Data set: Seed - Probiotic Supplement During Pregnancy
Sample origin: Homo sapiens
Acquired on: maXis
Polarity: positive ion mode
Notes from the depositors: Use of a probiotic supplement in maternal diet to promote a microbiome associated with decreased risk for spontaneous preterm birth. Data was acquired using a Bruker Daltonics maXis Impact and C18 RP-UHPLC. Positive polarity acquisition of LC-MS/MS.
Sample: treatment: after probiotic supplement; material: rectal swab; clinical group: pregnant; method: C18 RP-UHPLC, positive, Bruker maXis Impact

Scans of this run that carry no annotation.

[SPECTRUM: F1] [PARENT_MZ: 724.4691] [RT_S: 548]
401.2614 = 1; 519.2615 = 1; 593.3328 = 3; 594.3470 = 1; 621.3325 = 6; 622.3283 = 2
662.4431 = 1; 721.4649 = 3; 724.4669 = 100
$$$$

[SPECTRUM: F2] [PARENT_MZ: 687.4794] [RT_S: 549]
115.0765 = 7; 175.1344 = 2; 233.1739 = 3; 311.1805 = 2; 329.1999 = 2; 369.2274 = 2
387.2382 = 5; 389.2473 = 2; 445.2776 = 7; 503.3159 = 3; 619.4035 = 2; 658.4236 = 3
661.4500 = 3; 661.9616 = 4; 684.4542 = 100; 684.9569 = 78; 685.4578 = 48; 685.9593 = 12
$$$$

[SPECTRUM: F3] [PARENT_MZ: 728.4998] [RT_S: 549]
117.0937 = 1; 337.1106 = 1; 389.2570 = 1; 661.4664 = 1; 685.4449 = 1; 702.4548 = 1
724.4638 = 1; 724.9651 = 16; 725.4711 = 19; 725.9730 = 5; 726.3849 = 1; 726.4710 = 1
728.4985 = 100
$$$$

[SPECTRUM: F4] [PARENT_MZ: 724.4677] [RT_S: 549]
157.1252 = 2; 242.8499 = 3; 593.3360 = 6; 621.3311 = 8; 622.3258 = 4; 720.9675 = 2
721.4610 = 4; 724.4674 = 100
$$$$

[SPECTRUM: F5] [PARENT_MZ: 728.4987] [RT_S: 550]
724.9683 = 4; 725.4720 = 4; 725.9739 = 1; 726.4741 = 1; 728.4985 = 100
$$$$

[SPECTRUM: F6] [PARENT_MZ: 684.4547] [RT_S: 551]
87.0475 = 1; 115.0760 = 1; 249.0038 = 1; 295.0108 = 1; 313.0265 = 1; 387.2304 = 1
505.3228 = 1; 632.4214 = 1; 661.4568 = 5; 661.9494 = 4; 662.4562 = 2; 662.9594 = 1
680.4421 = 1; 680.9461 = 14; 681.4449 = 13; 681.9434 = 4; 682.4561 = 1; 684.4542 = 100
$$$$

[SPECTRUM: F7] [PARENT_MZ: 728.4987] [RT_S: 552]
724.9693 = 1; 725.4677 = 1; 728.4988 = 100
$$$$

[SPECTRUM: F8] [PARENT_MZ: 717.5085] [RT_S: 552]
115.0764 = 28; 117.0935 = 98; 157.1249 = 26; 175.1344 = 70; 186.1280 = 23; 233.1766 = 45
313.2018 = 24; 331.2092 = 36; 389.2534 = 87; 390.2563 = 29; 447.2950 = 100; 448.3019 = 20
505.3356 = 68; 506.3392 = 29; 563.3757 = 53; 621.4200 = 63; 622.4236 = 22; 679.4604 = 52
$$$$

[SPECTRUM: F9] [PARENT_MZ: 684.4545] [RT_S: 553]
175.1355 = 1; 661.4496 = 7; 661.9616 = 5; 662.4664 = 2; 680.9413 = 12; 681.4435 = 11
681.9461 = 5; 682.4766 = 1; 684.4541 = 100
$$$$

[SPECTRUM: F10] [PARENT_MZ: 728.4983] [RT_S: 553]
727.4198 = 1; 727.4891 = 4; 727.9924 = 2; 728.4979 = 100
$$$$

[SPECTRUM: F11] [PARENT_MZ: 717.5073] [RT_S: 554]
115.0781 = 25; 117.0937 = 81; 157.1053 = 49; 175.1346 = 73; 233.1763 = 26; 313.2007 = 29
331.2101 = 36; 371.2457 = 21; 389.2534 = 100; 447.2961 = 93; 448.3001 = 20; 505.3387 = 69
563.3810 = 58; 564.3887 = 19; 621.4205 = 61; 622.4266 = 22; 679.4604 = 49; 680.4650 = 20
$$$$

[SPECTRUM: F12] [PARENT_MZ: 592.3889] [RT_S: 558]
184.8914 = 5; 334.1862 = 4; 365.1359 = 4; 589.4077 = 23; 590.4093 = 7; 592.3909 = 100
$$$$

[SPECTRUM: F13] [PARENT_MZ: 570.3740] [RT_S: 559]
80.9481 = 5; 242.8505 = 7; 570.3745 = 100
$$$$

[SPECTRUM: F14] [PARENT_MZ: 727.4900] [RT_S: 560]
184.8916 = 1; 337.1039 = 2; 724.4144 = 1; 725.4028 = 1; 725.5296 = 1; 727.4907 = 100
$$$$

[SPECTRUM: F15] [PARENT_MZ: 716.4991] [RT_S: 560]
115.0780 = 12; 117.0936 = 4; 173.1180 = 3; 311.1828 = 3; 369.2288 = 3; 387.2369 = 5
445.2765 = 7; 503.3147 = 3; 561.3663 = 2; 620.4072 = 2; 677.4407 = 2; 690.4691 = 5
690.9755 = 4; 691.4764 = 3; 713.4749 = 100; 713.9753 = 89; 714.4778 = 42; 714.9801 = 14
$$$$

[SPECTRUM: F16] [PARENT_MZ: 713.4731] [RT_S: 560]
99.0823 = 1; 115.0768 = 5; 117.0920 = 1; 175.1348 = 2; 185.1175 = 2; 311.1830 = 2
387.2399 = 2; 389.2525 = 2; 443.2695 = 1; 445.2779 = 3; 501.3160 = 1; 563.3820 = 2
690.4755 = 4; 690.9791 = 3; 691.4783 = 2; 709.9700 = 2; 710.4590 = 1; 713.4744 = 100
$$$$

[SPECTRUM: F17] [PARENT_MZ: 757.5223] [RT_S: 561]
80.9476 = 1; 641.0796 = 1; 727.4941 = 1; 753.9829 = 1; 755.5135 = 2; 755.5549 = 2
757.5199 = 100
$$$$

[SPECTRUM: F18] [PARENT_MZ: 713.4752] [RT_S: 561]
99.0826 = 1; 115.0778 = 2; 311.1868 = 1; 337.1049 = 1; 445.2839 = 1; 447.2939 = 1
487.3306 = 1; 503.3202 = 1; 661.4532 = 1; 690.4740 = 5; 690.9724 = 5; 691.4755 = 2
691.9711 = 1; 709.9655 = 1; 710.4694 = 1; 711.4938 = 1; 711.5338 = 1; 713.4744 = 100
$$$$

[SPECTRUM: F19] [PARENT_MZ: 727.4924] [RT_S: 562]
337.1102 = 4; 668.3322 = 7; 669.4475 = 4; 723.9690 = 4; 724.3975 = 31; 724.5187 = 4
725.4017 = 9; 725.4678 = 6; 725.5257 = 5; 727.4882 = 100
$$$$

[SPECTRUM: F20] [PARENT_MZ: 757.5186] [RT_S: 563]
756.5053 = 2; 757.0134 = 1; 757.5189 = 100
$$$$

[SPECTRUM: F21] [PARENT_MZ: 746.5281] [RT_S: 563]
115.0756 = 29; 117.0925 = 100; 157.1044 = 35; 157.1236 = 33; 175.1353 = 82; 186.1266 = 30
233.1762 = 43; 313.2016 = 42; 331.2114 = 31; 389.2521 = 98; 447.2952 = 90; 505.3319 = 77
563.3742 = 74; 564.3840 = 24; 621.4221 = 83; 679.4608 = 54; 680.4658 = 25; 737.5036 = 56
$$$$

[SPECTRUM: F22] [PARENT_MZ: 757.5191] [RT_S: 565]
756.5107 = 3; 757.0119 = 3; 757.5189 = 100
$$$$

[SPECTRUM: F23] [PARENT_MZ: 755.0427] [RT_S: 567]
117.0925 = 28; 157.1093 = 34; 175.1346 = 47; 186.1255 = 56; 389.2576 = 72; 447.2922 = 73
448.2981 = 34; 505.3396 = 100; 506.3429 = 34; 563.3768 = 42; 621.4173 = 56; 679.4568 = 62
680.4694 = 34; 737.5270 = 31; 738.5159 = 30; 750.1447 = 33; 750.6539 = 30; 751.5062 = 33
$$$$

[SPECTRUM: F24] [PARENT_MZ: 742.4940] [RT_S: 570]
115.0779 = 37; 117.0924 = 15; 175.1343 = 14; 233.1771 = 7; 329.1962 = 7; 387.2368 = 17
389.2546 = 16; 445.2818 = 15; 447.2928 = 20; 503.3239 = 10; 505.3355 = 13; 561.3597 = 13
563.3744 = 18; 619.4066 = 9; 621.4197 = 13; 679.4611 = 14; 737.5019 = 13; 742.4958 = 100
$$$$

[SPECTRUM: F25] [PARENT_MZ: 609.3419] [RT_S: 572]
184.8929 = 2; 283.2661 = 4; 284.2680 = 3; 423.3621 = 2; 606.3025 = 2; 607.3259 = 23
609.3412 = 100
$$$$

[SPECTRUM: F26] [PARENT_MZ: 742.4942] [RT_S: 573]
87.0482 = 1; 115.0780 = 1; 117.0938 = 1; 157.1234 = 1; 255.1605 = 1; 329.1983 = 1
445.2822 = 1; 447.3014 = 1; 503.3221 = 1; 505.3464 = 1; 563.3780 = 1; 677.4354 = 1
719.4940 = 5; 719.9899 = 3; 720.4910 = 2; 737.5050 = 1; 739.5117 = 1; 742.4943 = 100
$$$$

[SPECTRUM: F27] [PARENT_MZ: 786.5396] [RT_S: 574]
186.1264 = 1; 505.3342 = 1; 786.5396 = 100
$$$$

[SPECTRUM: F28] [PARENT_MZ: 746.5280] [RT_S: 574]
115.0772 = 2; 117.0945 = 1; 387.2487 = 2; 389.2534 = 1; 447.2955 = 2; 561.3645 = 2
680.4686 = 2; 719.5278 = 2; 719.9998 = 3; 720.4962 = 3; 720.9802 = 1; 737.5076 = 2
742.4944 = 7; 742.9971 = 100; 743.4988 = 74; 744.0010 = 24; 744.4987 = 11; 744.9984 = 2
$$$$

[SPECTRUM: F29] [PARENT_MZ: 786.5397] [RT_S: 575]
785.5308 = 2; 786.0330 = 2; 786.5400 = 100; 786.7642 = 1; 786.9215 = 1
$$$$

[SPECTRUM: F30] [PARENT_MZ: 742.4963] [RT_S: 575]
87.0452 = 1; 175.1346 = 1; 447.2899 = 1; 619.3965 = 1; 690.9753 = 1; 718.4913 = 1
719.4972 = 3; 719.9944 = 4; 720.4984 = 1; 740.1083 = 1; 742.4951 = 100
$$$$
